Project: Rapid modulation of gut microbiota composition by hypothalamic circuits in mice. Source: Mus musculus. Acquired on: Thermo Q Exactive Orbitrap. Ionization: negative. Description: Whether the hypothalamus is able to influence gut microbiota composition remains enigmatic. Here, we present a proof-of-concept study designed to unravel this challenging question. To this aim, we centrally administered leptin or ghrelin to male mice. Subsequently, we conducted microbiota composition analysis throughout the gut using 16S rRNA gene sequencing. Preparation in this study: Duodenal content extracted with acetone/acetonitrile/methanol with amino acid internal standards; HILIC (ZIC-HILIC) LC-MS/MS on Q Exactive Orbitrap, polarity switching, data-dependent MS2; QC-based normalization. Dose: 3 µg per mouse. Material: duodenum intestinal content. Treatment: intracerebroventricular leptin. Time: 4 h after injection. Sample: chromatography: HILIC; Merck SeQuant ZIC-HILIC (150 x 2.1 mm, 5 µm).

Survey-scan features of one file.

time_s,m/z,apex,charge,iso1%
722,467.301,5.9e4,-,-
722,280.236,4.0e4,-,-
722,77.029,3.5e4,-,-
726,137.042,8.7e5,-,-
726,201.089,3.3e5,-,-
726,155.000,2.4e5,-,-
726,71.014,1.9e5,-,-
726,217.083,1.8e5,-,-
726,275.088,1.2e5,-,-
726,217.008,1.1e5,-,-
726,345.178,8.6e4,-,-
726,238.994,7.2e4,-,-
726,99.010,4.6e4,-,-
726,156.992,3.3e4,-,-
729,505.225,3.1e5,-,-
729,207.045,2.5e5,-,-
729,200.019,2.0e5,-,-
729,222.000,1.1e5,-,-
729,289.987,6.9e4,-,-
729,230.040,5.8e4,-,-
729,432.210,5.6e4,-,-
729,272.125,2.4e4,-,-
732,219.099,8.9e5,-,-
732,218.964,2.4e5,-,-
732,304.115,2.0e5,-,-
732,242.115,1.7e5,-,-
732,174.003,1.5e5,-,-
732,142.983,1.2e5,-,-
732,361.173,1.2e5,-,-
732,375.275,1.1e5,-,-
732,347.157,1.0e5,-,-
732,134.001,4.8e4,-,-
732,141.032,3.5e4,-,-
732,232.925,2.5e4,-,-
735,172.959,2.0e5,-,-
735,290.135,1.2e5,-,-
735,374.168,4.4e4,-,-
735,162.078,3.1e4,-,-
735,164.029,3.0e4,-,-
739,140.987,3.9e5,-,-
739,214.049,1.1e5,-,-
739,418.194,6.4e4,-,-
739,187.009,4.4e4,-,-
739,210.932,2.6e4,-,-
739,183.056,2.2e4,-,-
742,317.147,6.3e5,-,-
742,202.084,4.7e5,-,-
742,435.119,4.1e5,-,-
742,91.028,3.5e5,-,-
742,247.093,2.4e5,-,-
742,83.026,1.3e5,-,-
742,457.101,8.2e4,-,-
742,82.955,8.1e4,-,-
742,91.017,7.9e4,-,-
742,405.251,6.4e4,-,-
742,119.948,6.3e4,-,-
742,215.033,3.3e4,-,-
745,235.954,2.4e5,-,-
745,203.068,1.6e5,-,-
745,182.983,1.2e5,-,-
745,66.010,1.2e5,-,-
745,185.058,5.4e4,-,-
745,159.973,4.4e4,-,-
745,168.982,4.3e4,-,-
745,225.000,3.3e4,-,-
748,230.034,8.4e5,-,-
748,128.961,2.9e5,-,-
748,188.983,1.3e5,-,-
748,243.060,1.2e5,-,-
748,208.935,1.1e5,-,-
748,242.052,6.7e4,-,-
748,358.173,6.6e4,-,-
748,124.956,3.3e4,-,-
748,154.016,3.1e4,-,-
748,189.933,2.7e4,-,-
748,189.078,2.5e4,-,-
751,300.049,5.5e5,-,-
751,86.000,3.2e5,-,-
751,90.981,2.9e5,-,-
751,238.069,2.1e5,-,-
751,526.215,2.0e5,-,-
751,331.126,1.3e5,-,-
751,320.147,1.1e5,-,-
751,130.931,8.9e4,-,-
751,117.057,5.9e4,-,-
751,144.993,3.9e4,-,-
751,124.016,2.9e4,-,-
751,236.953,2.6e4,-,-
755,237.084,8.8e5,-,-
755,96.010,6.2e4,-,-
755,84.010,4.2e4,-,-
755,82.947,3.4e4,-,-
758,68.996,3.7e5,-,-
758,71.014,1.9e5,-,-
758,130.063,1.1e5,-,-
758,90.990,8.6e4,-,-
758,125.001,3.9e4,-,-
761,303.131,1.2e5,-,-
761,283.264,5.1e4,-,-
761,156.006,3.8e4,-,-
761,182.923,2.7e4,-,-
764,282.036,7.9e5,-,-
764,246.110,4.1e5,-,-
764,487.215,3.6e5,-,-
764,451.268,2.4e5,-,-
764,78.958,2.1e5,-,-
764,140.013,9.7e4,-,-
764,299.026,9.2e4,-,-
764,118.006,4.6e4,-,-
764,297.113,3.6e4,-,-
764,188.057,2.6e4,-,-
768,232.094,7.1e5,-,-
768,399.275,3.0e5,-,-
768,276.120,2.6e5,-,-
768,144.925,3.5e4,-,-
768,171.067,3.5e4,-,-
771,274.104,4.1e5,-,-
771,232.931,2.6e5,-,-
771,229.938,1.2e5,-,-
771,133.010,9.1e4,-,-
771,401.291,7.4e4,-,-
771,233.930,7.0e4,-,-
774,159.966,8.0e5,-,-
774,164.958,7.5e5,-,-
774,216.929,4.4e5,-,-
774,173.010,3.5e5,-,-
774,90.981,3.4e5,-,-
774,174.948,3.2e5,-,-
774,292.923,3.0e5,-,-
774,176.937,2.9e5,-,-
774,187.943,2.2e5,-,-
774,314.905,2.2e5,-,-
774,78.959,1.8e5,-,-
774,284.916,1.1e5,-,-
774,191.021,9.2e4,-,-
774,260.089,8.2e4,-,-
774,198.919,6.4e4,-,-
774,249.942,6.0e4,-,-
774,88.989,6.0e4,-,-
774,390.871,6.0e4,-,-
774,252.924,5.0e4,-,-
774,252.055,3.0e4,-,-
774,301.906,2.9e4,-,-
777,175.073,5.1e5,-,-
777,115.005,3.9e5,-,-
777,301.131,2.1e5,-,-
777,169.052,1.5e5,-,-
777,136.864,1.2e5,-,-
777,336.888,1.2e5,-,-
777,132.948,8.7e4,-,-
777,133.011,8.7e4,-,-
777,303.060,8.7e4,-,-
777,190.019,8.3e4,-,-
777,135.972,8.2e4,-,-
777,180.932,6.0e4,-,-
777,238.021,5.8e4,-,-
777,174.042,5.3e4,-,-
777,196.895,4.9e4,-,-
777,145.015,3.7e4,-,-
777,72.009,3.2e4,-,-
777,297.244,3.1e4,-,-
780,216.099,7.4e5,-,-
780,192.034,3.4e5,-,-
780,134.866,2.4e5,-,-
780,290.099,1.2e5,-,-
780,107.995,6.3e4,-,-
780,112.042,5.5e4,-,-
780,230.007,4.2e4,-,-
780,162.984,4.1e4,-,-
780,362.876,3.8e4,-,-
780,178.052,3.8e4,-,-
780,222.027,3.8e4,-,-
780,158.047,3.6e4,-,-
780,218.104,3.5e4,-,-
780,279.924,2.9e4,-,-
784,131.047,6.5e5,-,-
784,276.120,3.5e5,1,18
784,233.078,3.0e5,-,-
784,248.922,2.4e5,-,-
784,235.926,7.4e4,-,-
784,228.011,5.8e4,-,-
784,63.993,5.5e4,-,-
784,246.988,5.2e4,-,-
784,233.936,4.7e4,-,-
784,139.005,4.6e4,-,-
784,267.953,4.5e4,-,-
784,69.009,4.1e4,-,-
784,221.903,4.1e4,-,-
784,186.935,3.7e4,-,-
784,62.985,3.6e4,-,-
787,175.026,3.0e5,-,-
787,181.948,1.7e5,-,-
787,180.974,1.2e5,-,-
787,254.016,9.8e4,-,-
787,437.252,9.1e4,-,-
787,333.142,7.5e4,-,-
787,514.283,6.1e4,-,-
787,91.032,3.7e4,-,-
787,166.016,3.6e4,-,-
787,156.926,2.8e4,-,-
